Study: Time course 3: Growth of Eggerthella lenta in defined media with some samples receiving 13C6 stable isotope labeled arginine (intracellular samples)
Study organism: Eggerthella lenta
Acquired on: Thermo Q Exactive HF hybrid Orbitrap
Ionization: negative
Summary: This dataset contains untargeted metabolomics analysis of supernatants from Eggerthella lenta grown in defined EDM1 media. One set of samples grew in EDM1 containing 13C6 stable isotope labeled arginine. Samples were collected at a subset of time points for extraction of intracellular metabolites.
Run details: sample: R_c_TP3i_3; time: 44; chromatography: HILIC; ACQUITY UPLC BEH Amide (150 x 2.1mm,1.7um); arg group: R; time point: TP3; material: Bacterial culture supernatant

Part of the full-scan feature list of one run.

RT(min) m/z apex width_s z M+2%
7.25 335.9123 2.6e4 13 - -
7.25 386.8414 2.0e4 6 - -
7.25 206.9060 1.7e4 29 - -
7.25 101.9362 1.7e4 5 - -
7.25 363.9438 1.6e4 9 - -
7.25 174.8640 1.4e4 7 - -
7.27 234.8200 6.2e4 9 - -
7.27 212.9110 3.7e4 27 - -
7.27 338.7954 1.3e4 5 - -
7.27 154.8689 1.3e4 8 - -
7.28 167.8367 5.9e4 7 - -
7.28 229.8744 3.7e4 26 - -
7.28 325.8626 3.5e4 14 - -
7.28 90.9336 3.0e4 12 - -
7.28 148.9187 2.9e4 27 - -
7.28 245.8490 2.4e4 13 - -
7.28 334.8922 2.1e4 12 - -
7.28 196.8535 1.2e4 5 - -
7.29 169.8340 7.2e4 7 - -
7.29 201.8591 6.8e4 11 - -
7.29 171.8315 3.9e4 7 - -
7.29 311.8337 3.3e4 9 - -
7.29 236.8172 2.6e4 7 - -
7.29 372.8082 2.6e4 4 - -
7.29 136.8628 2.6e4 11 - -
7.29 289.8858 2.5e4 28 - -
7.29 121.9046 2.5e4 14 - -
7.29 214.8595 2.1e4 12 - -
7.29 218.8536 1.9e4 9 - -
7.29 242.8544 1.7e4 10 - -
7.29 158.0459 1.5e4 49 - -
7.29 170.8333 1.5e4 6 - -
7.29 113.9039 1.3e4 26 - -
7.29 284.8415 1.3e4 9 - -
7.29 343.8859 1.2e4 5 - -
7.30 312.8364 1.5e5 9 1 10
7.30 161.9137 1.1e5 23 - -
7.30 244.8488 1.0e5 21 - -
7.30 294.8312 6.2e4 24 - -
7.30 198.8645 3.7e4 10 - -
7.30 310.8420 1.9e4 7 - -
7.30 115.5700 1.8e4 27 - -
7.30 307.8562 1.7e4 10 - -
7.30 116.2731 1.7e4 15 - -
7.30 98.9411 1.5e4 16 - -
7.30 128.0632 1.3e4 4 - -
7.30 117.9321 1.3e4 5 - -
7.31 264.9347 1.5e4 5 - -
7.31 211.8855 1.5e4 29 - -
7.34 160.9356 7.5e4 28 - -
7.34 155.0100 2.8e4 4 - -
7.34 233.9362 2.3e4 3 - -
7.34 275.8881 2.1e4 29 - -
7.34 101.9148 2.1e4 30 - -
7.34 100.6487 1.6e4 12 - -
7.34 255.9270 1.5e4 7 - -
7.34 145.4160 1.4e4 8 - -
7.34 164.0353 1.3e4 35 - -
7.35 187.9419 1.6e5 5 - -
7.35 273.8913 1.5e5 29 - -
7.35 293.9744 1.4e5 3 - -
7.35 195.9059 1.2e5 31 - -
7.35 96.9697 9.7e4 32 - -
7.35 230.9665 9.5e4 3 - -
7.35 232.9316 7.4e4 5 - -
7.35 157.9314 6.1e4 8 - -
7.35 143.9156 5.6e4 27 - -
7.35 247.9691 4.9e4 3 - -
7.35 171.9470 4.8e4 18 - -
7.35 295.9747 4.4e4 5 - -
7.35 229.9374 4.4e4 4 - -
7.35 292.9667 4.0e4 4 - -
7.35 118.9327 3.4e4 17 - -
7.35 128.9286 3.3e4 25 - -
7.35 97.9314 3.1e4 30 - -
7.35 119.9243 2.8e4 8 - -
7.35 283.9456 2.6e4 3 - -
7.35 338.9720 2.6e4 4 - -
7.35 399.0201 2.5e4 3 - -
7.35 297.9701 2.3e4 3 - -
7.35 136.8986 1.4e4 27 - -
7.35 218.9636 1.2e4 4 - -
7.35 212.0691 1.2e4 7 - -
7.36 148.0438 9.8e4 4 - -
7.36 75.0088 4.9e4 29 - -
7.36 160.0614 3.5e4 5 - -
7.36 140.9861 1.9e4 10 - -
7.36 361.9619 1.7e4 3 - -
7.36 239.8716 1.5e4 6 - -
7.37 132.9235 1.0e5 32 - -
7.37 195.9136 1.7e4 3 - -
7.37 175.8875 1.2e4 13 - -
7.38 85.9466 1.2e4 23 - -
7.39 177.9032 1.6e5 31 - -
7.39 115.9449 1.4e5 3 - -
7.39 100.9533 1.4e5 4 - -
7.39 144.9269 1.3e5 5 - -
7.39 215.8769 8.8e4 30 - -
7.39 100.9374 7.4e4 15 - -
7.39 133.0667 4.9e4 75 - -
7.39 256.8466 3.8e4 22 - -
7.39 237.8714 2.3e4 4 - -
7.39 202.8576 2.3e4 18 - -
7.39 315.8338 2.0e4 9 - -
7.39 128.0085 2.0e4 42 - -
7.39 135.9025 1.8e4 27 - -
7.39 85.9997 1.7e4 6 - -
7.39 78.9591 1.6e4 25 - -
7.39 173.9306 1.5e4 8 - -
7.39 231.8714 1.5e4 15 - -
7.39 101.2199 1.3e4 22 - -
7.39 334.7980 1.3e4 6 - -
7.39 185.9113 1.3e4 11 - -
7.41 312.8365 1.7e5 12 - -
7.41 130.0509 1.5e5 5 - -
7.41 223.9087 1.4e5 32 - -
7.41 335.8913 1.4e5 13 - -
7.41 118.9268 1.2e5 31 - -
7.41 118.0226 7.8e4 35 - -
7.41 255.8224 5.9e4 6 - -
7.41 265.8512 5.8e4 11 - -
7.41 100.9263 5.7e4 17 - -
7.41 257.8195 5.2e4 8 - -
7.41 214.8799 4.5e4 27 - -
7.41 275.8799 4.5e4 26 - -
7.41 196.9031 3.7e4 24 - -
7.41 178.9032 2.8e4 23 - -
7.41 224.9087 2.8e4 31 - -
7.41 238.8701 2.7e4 7 - -
7.41 138.8901 2.4e4 13 - -
7.41 259.8165 1.9e4 8 - -
7.41 218.8536 1.9e4 12 - -
7.41 261.8512 1.7e4 7 - -
7.41 192.9002 1.7e4 8 - -
7.41 284.8415 1.4e4 10 - -
7.41 172.8680 1.4e4 6 - -
7.41 337.7966 1.3e4 12 - -
7.41 286.9091 1.2e4 14 - -
7.42 91.0051 3.0e4 9 - -
7.42 100.9394 2.4e4 11 - -
7.42 134.9242 2.0e4 5 - -
7.42 314.8353 1.9e4 10 - -
7.42 338.7958 1.5e4 12 - -
7.42 264.8823 1.3e4 6 - -
7.44 144.9311 5.0e4 13 - -
7.44 234.8200 4.8e4 11 - -
7.44 155.8657 4.8e4 10 - -
7.44 313.8369 4.1e4 12 - -
7.44 171.8316 3.2e4 10 - -
7.44 115.9300 2.2e4 11 - -
7.44 162.9139 1.7e4 10 - -
7.44 379.8215 1.3e4 10 - -
7.44 336.8592 1.2e4 9 - -
7.45 167.8367 4.5e4 10 - -
7.45 115.9288 2.9e4 16 - -
7.45 310.8421 2.5e4 11 - -
7.46 84.9387 1.8e4 18 - -
7.47 386.8418 1.5e4 12 - -
7.47 174.8641 1.2e4 9 - -
7.50 115.8989 1.5e5 4 - -
7.50 115.9448 1.4e5 5 - -
7.50 100.9159 1.1e5 6 - -
7.50 144.9564 9.0e4 10 - -
7.50 116.9064 5.3e4 6 - -
7.50 207.9187 2.3e4 13 - -
7.50 336.8917 2.2e4 13 - -
7.50 61.9976 1.9e4 12 - -
7.50 134.9245 1.7e4 4 - -
7.50 191.9323 1.7e4 8 - -
7.50 164.8976 1.5e4 10 - -
7.50 123.9020 1.4e4 7 - -
7.50 388.8425 1.3e4 4 - -
7.51 285.9088 1.3e5 14 - -
7.51 129.0387 8.0e4 57 - -
7.51 169.8340 4.5e4 10 - -
7.51 112.9992 3.9e4 20 - -
7.51 196.8948 2.8e4 27 - -
7.51 116.9443 2.1e4 14 - -
7.51 372.8083 2.0e4 11 - -
7.51 214.8595 1.8e4 4 - -
7.51 144.9432 1.7e4 13 - -
7.51 209.9191 1.5e4 12 - -
7.51 148.9391 1.4e4 10 - -
7.52 144.9541 8.0e4 6 - -
7.52 100.9376 5.7e4 7 - -
7.52 229.9011 4.8e4 13 - -
7.52 164.9570 4.3e4 17 - -
7.52 133.0507 3.1e4 28 - -
7.52 174.9561 3.0e4 8 - -
7.52 100.9402 2.2e4 3 - -
7.52 299.9193 1.8e4 15 - -
7.52 195.9138 1.7e4 10 - -
7.52 170.8334 1.5e4 12 - -
7.52 385.8681 1.4e4 3 - -
7.53 130.0509 1.4e5 9 - -
7.53 100.9148 1.4e5 5 - -
7.53 132.8679 8.3e4 11 - -
7.53 115.9160 6.5e4 12 - -
7.53 116.9050 6.2e4 10 - -
7.53 201.9062 5.6e4 13 - -
7.53 353.8965 3.1e4 8 - -
7.53 328.9041 2.8e4 13 - -
7.53 131.0350 2.8e4 32 - -
7.53 116.9956 2.7e4 13 - -
7.53 136.8629 2.3e4 11 - -
7.53 194.8557 2.1e4 5 - -
7.53 174.8872 2.0e4 30 - -
7.53 98.9720 2.0e4 22 - -
7.53 236.9296 1.6e4 13 - -
7.53 145.9417 1.3e4 6 - -
7.53 196.9100 1.3e4 32 - -
7.53 333.8967 1.3e4 9 - -
7.54 239.9032 9.5e4 25 - -
7.54 258.9160 7.1e4 14 - -
7.54 257.9136 2.0e4 17 - -
7.54 262.9120 1.7e4 13 - -
7.54 239.8717 1.5e4 9 - -
7.54 121.9440 1.3e4 14 - -
7.54 185.9161 1.3e4 17 - -
7.54 242.8732 1.2e4 17 - -
7.55 115.9169 7.9e4 6 - -
7.55 100.9302 7.1e4 16 - -
7.55 73.0295 5.8e4 29 - -
7.55 192.9114 5.2e4 19 - -
7.55 116.9249 4.1e4 8 - -
7.55 260.9163 3.7e4 14 - -
7.55 171.9106 3.1e4 23 - -
7.55 188.9333 2.8e4 13 - -
7.55 240.8710 2.5e4 21 - -
7.55 61.9969 2.0e4 8 - -
7.55 234.8723 1.9e4 8 - -
7.55 307.8565 1.6e4 12 - -
7.55 98.9069 1.3e4 13 - -
7.55 98.9411 1.3e4 6 - -
7.55 190.9336 1.3e4 3 - -
7.55 102.9337 1.2e4 15 - -
7.57 403.8787 3.4e4 12 - -
7.57 119.9470 3.2e4 26 - -
7.57 119.0234 1.9e4 25 - -
7.57 143.0543 1.3e4 12 - -
7.57 183.0824 1.3e4 20 - -
7.58 184.9160 8.3e4 18 - -
7.58 102.9569 5.9e4 8 - -
7.58 272.8834 3.4e4 6 - -
7.58 104.9539 2.2e4 16 - -
7.58 375.8784 1.7e4 12 - -
7.58 208.9348 1.6e4 6 - -
7.58 232.9446 1.4e4 13 - -
7.59 172.9579 1.1e5 4 - -
7.59 326.9035 7.1e4 7 - -
7.59 218.9636 6.2e4 3 - -
7.59 264.9346 2.6e4 5 - -
7.59 238.9318 2.3e4 4 - -
7.59 197.9632 2.3e4 3 - -
7.59 396.8917 2.2e4 4 - -
7.59 371.9013 1.9e4 9 - -
7.59 252.9036 1.9e4 10 - -
7.59 254.9267 1.4e4 6 - -
7.60 115.8988 7.8e4 11 - -
7.60 144.8929 4.5e4 14 - -
7.60 320.8910 3.0e4 4 - -
7.60 100.9305 2.8e4 9 - -
7.60 128.0621 2.2e4 19 - -
7.60 333.9383 2.2e4 3 - -
7.60 132.0302 2.1e4 26 - -
7.60 400.9096 2.0e4 3 - -
7.60 332.9223 1.8e4 5 - -
7.60 278.0260 1.5e4 9 - -
7.60 82.9720 1.5e4 33 - -
7.60 303.9138 1.2e4 15 - -
7.61 316.0416 3.8e4 5 - -
7.61 384.0294 1.7e4 7 - -
7.63 248.0542 4.3e4 6 - -
7.63 452.0168 1.6e4 3 - -
7.64 520.0040 1.6e4 3 - -
7.64 723.9666 1.3e4 5 - -
7.66 724.8740 1.6e5 5 1 -
7.66 860.8489 4.7e4 4 - -
7.66 622.8922 3.9e4 4 - -
7.67 792.8619 8.9e4 5 1 -
7.67 690.8804 5.5e4 4 - -
7.67 758.8676 5.2e4 4 - -
7.67 116.9969 3.0e4 8 - -
7.67 84.9907 2.1e4 3 - -
7.67 193.0700 2.0e4 52 - -
7.67 156.0303 2.0e4 11 - -
7.67 145.0699 2.0e4 20 - -
7.67 83.9308 1.7e4 8 - -
7.67 725.3756 1.6e4 4 2 -
7.67 288.9578 1.4e4 6 - -
7.67 793.3627 1.3e4 3 2 -
7.67 112.6481 1.3e4 5 - -
7.67 116.8980 1.3e4 7 - -
7.69 89.0245 1.7e5 40 - -
7.69 215.9970 1.2e5 6 - -
7.69 188.0565 7.4e4 11 - -
7.69 172.0072 6.5e4 6 - -
7.69 100.9159 5.4e4 11 - -
7.69 826.8559 2.3e4 4 - -
7.69 117.0434 2.2e4 9 - -
7.69 95.9762 2.0e4 26 - -
7.69 291.9590 1.7e4 6 - -
7.69 216.9972 1.6e4 3 - -
7.69 657.3879 1.5e4 4 - -
7.70 100.9384 3.4e4 3 - -
7.70 287.9562 1.9e4 6 - -
7.71 260.9943 3.5e4 5 - -
7.71 289.9571 3.0e4 7 - -
7.71 112.9917 2.7e4 8 - -
7.71 286.9574 2.0e4 8 - -
7.71 130.9365 1.8e4 11 - -
7.72 114.0561 6.0e4 9 - -
7.72 330.0522 5.7e4 4 - -
7.72 376.0578 5.6e4 4 - -
7.72 181.0719 5.0e4 4 - -
7.72 378.0735 3.8e4 4 - -
7.72 332.0679 3.8e4 4 - -
7.72 445.1159 2.8e4 3 - -
7.72 374.0422 2.7e4 3 - -
7.72 328.0368 2.2e4 3 - -
7.72 103.9203 1.8e4 4 - -
7.72 212.9892 1.5e4 4 - -
7.72 604.8725 1.3e4 7 - -
7.73 130.0509 1.8e5 10 - -
7.73 198.9943 6.5e4 6 - -
7.73 184.0591 2.7e4 6 - -
7.73 283.9584 1.8e4 5 - -
7.73 128.0087 1.8e4 11 - -
7.73 388.8788 1.5e4 9 - -
7.73 478.8489 1.5e4 10 - -
7.73 209.0669 1.4e4 3 - -
7.73 536.8848 1.3e4 10 - -
7.74 174.9262 1.2e5 33 - -
7.74 119.0350 6.5e4 34 - -
7.74 171.9318 5.1e4 41 - -
7.74 462.8787 3.8e4 7 - -
7.74 342.8730 2.6e4 7 - -
7.74 333.9384 2.2e4 13 - -
7.74 117.0557 2.2e4 16 - -
7.74 410.8612 2.2e4 11 - -
7.74 188.8878 2.2e4 10 - -
7.74 306.9194 1.9e4 12 - -
7.74 179.0561 1.9e4 5 - -
7.74 201.9577 1.6e4 17 - -
7.74 468.8972 1.5e4 13 - -
7.74 401.9258 1.5e4 9 - -
7.74 192.8905 1.4e4 14 - -
7.75 91.0003 1.7e4 6 - -
7.75 126.0309 1.7e4 54 - -
7.75 322.9141 1.4e4 7 - -
7.77 144.9164 1.9e4 6 - -
7.77 128.0629 1.5e4 7 - -
7.77 147.9470 1.3e4 13 - -
7.78 394.8910 1.1e5 11 1 -
7.78 326.9036 1.1e5 25 - -
7.78 184.9160 6.8e4 26 - -
7.78 320.8911 2.5e4 12 - -
7.78 252.9036 2.1e4 27 - -
7.78 98.9069 1.7e4 7 - -
7.78 262.0022 1.5e4 12 - -
7.79 130.0509 1.4e5 7 - -
7.79 144.8910 4.4e4 28 - -
7.79 100.9382 2.1e4 4 - -
7.79 264.9346 1.7e4 11 - -
7.79 175.9303 1.6e4 35 - -
7.79 265.9508 1.5e4 9 - -
7.79 101.9809 1.5e4 25 - -
7.79 189.9317 1.5e4 31 - -
7.79 472.8344 1.4e4 24 - -
7.79 384.8624 1.4e4 4 - -
7.79 146.9315 1.3e4 12 - -
7.83 115.9429 7.9e4 5 - -
7.84 175.0183 7.2e4 4 - -
7.84 197.9633 6.2e4 26 - -
7.84 219.9920 3.9e4 4 - -
7.84 274.8913 1.6e4 21 - -
7.85 259.9961 2.1e4 3 - -
7.86 91.0192 5.2e4 13 - -
7.86 236.9530 1.8e4 28 - -
7.86 316.8748 1.5e4 24 - -
7.87 111.0200 1.4e5 12 - -
7.87 100.9528 4.9e4 7 - -
7.87 144.9561 4.4e4 5 - -
7.87 254.9267 1.5e4 26 - -
7.87 187.0977 1.4e4 13 - -
7.87 128.0717 1.3e4 18 - -
7.87 142.9818 1.2e4 29 - -
7.87 375.8784 1.2e4 23 - -
7.89 98.9392 1.5e5 10 - -
7.89 118.0510 1.4e5 12 - -
7.89 223.9087 1.1e5 27 - -
7.89 258.9160 9.6e4 26 - -
7.89 118.9242 8.2e4 30 - -
7.89 102.9569 5.3e4 26 - -
7.89 165.8944 4.4e4 25 - -
7.89 396.8916 2.0e4 17 - -
7.89 128.0086 1.5e4 37 - -
7.89 185.9113 1.4e4 18 - -
7.90 115.8984 8.6e4 7 - -
7.90 115.9446 6.7e4 4 - -
